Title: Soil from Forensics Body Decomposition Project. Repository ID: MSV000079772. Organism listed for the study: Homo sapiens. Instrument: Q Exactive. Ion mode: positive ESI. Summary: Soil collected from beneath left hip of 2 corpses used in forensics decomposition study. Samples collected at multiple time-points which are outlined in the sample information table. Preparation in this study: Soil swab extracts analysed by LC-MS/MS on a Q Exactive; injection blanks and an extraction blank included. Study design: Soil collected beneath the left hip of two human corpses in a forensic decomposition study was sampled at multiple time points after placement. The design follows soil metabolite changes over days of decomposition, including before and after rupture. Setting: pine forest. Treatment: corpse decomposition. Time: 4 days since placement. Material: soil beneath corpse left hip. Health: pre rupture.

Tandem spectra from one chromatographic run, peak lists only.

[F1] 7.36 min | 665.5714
strong (>30%): 171.014 665.569
medium (5-30%): 153.003 155.019 391.306 643.588
weak (<5%): 90.977 172.013 200.237 226.952 392.310 407.300 644.588

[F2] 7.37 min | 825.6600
strong (>30%): 825.656
weak (<5%): 127.160 204.758 253.168 297.016 327.392 395.762 601.692 716.992 822.634

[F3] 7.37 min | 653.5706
strong (>30%): 171.014 185.029 270.315 653.573
medium (5-30%): 153.005 155.021 167.019 169.035 200.240 271.323
weak (<5%): 130.161 172.016 186.032

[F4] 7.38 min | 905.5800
strong (>30%): 905.581
weak (<5%): 131.980 140.058 158.965 200.239 326.174 329.247 341.032 684.322

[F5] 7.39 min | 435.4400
strong (>30%): 200.237
medium (5-30%): 98.985 201.241
weak (<5%): 200.212 270.315

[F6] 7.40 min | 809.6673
strong (>30%): 809.665
weak (<5%): 90.978 136.930 200.240 301.213 423.060 428.118 806.051

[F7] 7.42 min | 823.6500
strong (>30%): 823.645
weak (<5%): 182.073 229.035 383.016 665.046

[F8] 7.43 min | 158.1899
strong (>30%): 158.190
medium (5-30%): 90.977
weak (<5%): 88.113 102.128 116.144 128.143

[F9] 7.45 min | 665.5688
strong (>30%): 171.014 665.569
medium (5-30%): 153.003 155.019 172.014 391.306 643.587
weak (<5%): 200.237 226.952 407.304 644.585

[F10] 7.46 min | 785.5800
strong (>30%): 785.574
medium (5-30%): 229.005
weak (<5%): 90.978 189.157 213.820 247.015 264.318 277.081 418.022 536.026

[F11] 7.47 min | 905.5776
strong (>30%): 905.580
weak (<5%): 90.978 97.938 123.973 158.965 200.241 226.955 242.286 317.890 329.246 376.772 834.530 870.674

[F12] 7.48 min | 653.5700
strong (>30%): 171.014 185.029 270.315 653.571
medium (5-30%): 155.021 167.021 169.037 186.032 200.239 271.323
weak (<5%): 130.161 153.005 172.016 447.356

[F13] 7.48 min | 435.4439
strong (>30%): 200.237
medium (5-30%): 98.985 201.240
weak (<5%): 270.316

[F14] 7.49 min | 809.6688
strong (>30%): 809.666
weak (<5%): 301.214

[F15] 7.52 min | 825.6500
strong (>30%): 825.656
weak (<5%): 91.025 158.968

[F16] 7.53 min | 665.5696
strong (>30%): 171.014 665.569
medium (5-30%): 153.003 155.019 391.306 643.587
weak (<5%): 172.014 226.951 407.303 644.588

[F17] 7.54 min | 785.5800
strong (>30%): 785.576
medium (5-30%): 229.004
weak (<5%): 124.088 167.933 200.240 213.010 214.987 226.956 230.003 246.781 247.015 357.899

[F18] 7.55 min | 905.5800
strong (>30%): 905.581
weak (<5%): 90.977 155.811 200.240 329.245 510.847 616.865 640.611

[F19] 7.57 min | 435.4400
strong (>30%): 200.237
medium (5-30%): 98.985 201.241 270.315
weak (<5%): 200.212

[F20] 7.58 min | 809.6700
strong (>30%): 809.666
weak (<5%): 301.215

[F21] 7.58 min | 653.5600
strong (>30%): 171.014 185.030 270.315
medium (5-30%): 153.006 155.021 167.019 169.035 186.032 200.240 271.318
weak (<5%): 130.161 172.016

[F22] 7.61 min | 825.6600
strong (>30%): 825.656
weak (<5%): 260.284 420.105 633.013

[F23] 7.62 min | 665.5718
strong (>30%): 171.014 665.569
medium (5-30%): 153.003 155.019 172.013 391.306 643.587
weak (<5%): 158.964 226.951 407.303 644.592

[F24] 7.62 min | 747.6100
strong (>30%): 747.611
medium (5-30%): 685.612
weak (<5%): 154.172 225.044 367.121 393.301 659.565 686.624

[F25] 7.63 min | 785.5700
strong (>30%): 785.575
medium (5-30%): 229.005
weak (<5%): 114.995 124.088 247.016 319.689 522.704 653.839 703.219

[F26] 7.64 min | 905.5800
strong (>30%): 905.580
weak (<5%): 76.872 90.978 158.966 200.238 226.955 236.267 329.247 438.302 530.360 903.187

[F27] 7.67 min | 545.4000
strong (>30%): 200.237
medium (5-30%): 201.241 270.315
weak (<5%): 216.922 242.284

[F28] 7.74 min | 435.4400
strong (>30%): 200.237
medium (5-30%): 201.240 270.315

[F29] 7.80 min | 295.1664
strong (>30%): 213.113 232.926 250.937 295.166
medium (5-30%): 84.960 90.948 107.061 136.953 148.087 164.948 172.087 176.936 194.944 204.932 214.117 222.941 231.899 237.113 246.888 253.880 254.140 290.877

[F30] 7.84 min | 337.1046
strong (>30%): 149.071 296.150 337.104
medium (5-30%): 84.961 118.943 136.955 148.089 150.076 164.948 213.114 228.880 246.888 248.884 272.872 274.869 290.877 292.875 297.159 308.813 314.823 314.861 315.885

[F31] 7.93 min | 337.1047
strong (>30%): 337.104
medium (5-30%): 149.073 290.882 296.150 314.860 315.885
weak (<5%): 84.961 124.088 148.088 213.116 246.891 274.866 285.878 287.893 290.852 292.879 297.879 301.851 308.811 313.850 314.822 318.797

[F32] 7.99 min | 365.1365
strong (>30%): 90.978 365.136
medium (5-30%): 84.961 220.936 248.902 250.943 289.836 315.889 320.834 343.885
weak (<5%): 267.783 269.846 324.265

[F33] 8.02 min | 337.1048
strong (>30%): 337.104
medium (5-30%): 315.891
weak (<5%): 83.087 84.961 220.910 244.887 287.894 290.880 296.155 303.892 314.880 332.890

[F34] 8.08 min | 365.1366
strong (>30%): 90.978 365.136
medium (5-30%): 206.931 220.937 315.887 338.845 343.886

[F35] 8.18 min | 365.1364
strong (>30%): 90.977 365.136
medium (5-30%): 179.790 220.937 303.888 320.834 325.844

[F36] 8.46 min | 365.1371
strong (>30%): 90.978 365.136
medium (5-30%): 140.070 220.936 315.893

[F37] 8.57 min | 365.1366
strong (>30%): 90.978 365.136
medium (5-30%): 295.340 361.882

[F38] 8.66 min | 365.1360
strong (>30%): 365.136
medium (5-30%): 90.978 91.966 133.992 140.070 163.065 333.314

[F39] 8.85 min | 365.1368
strong (>30%): 365.136
medium (5-30%): 90.978 249.300 285.878 301.122 314.894
weak (<5%): 75.919

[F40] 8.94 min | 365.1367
strong (>30%): 365.136
medium (5-30%): 90.978 269.984 275.114 320.062 337.965 343.887
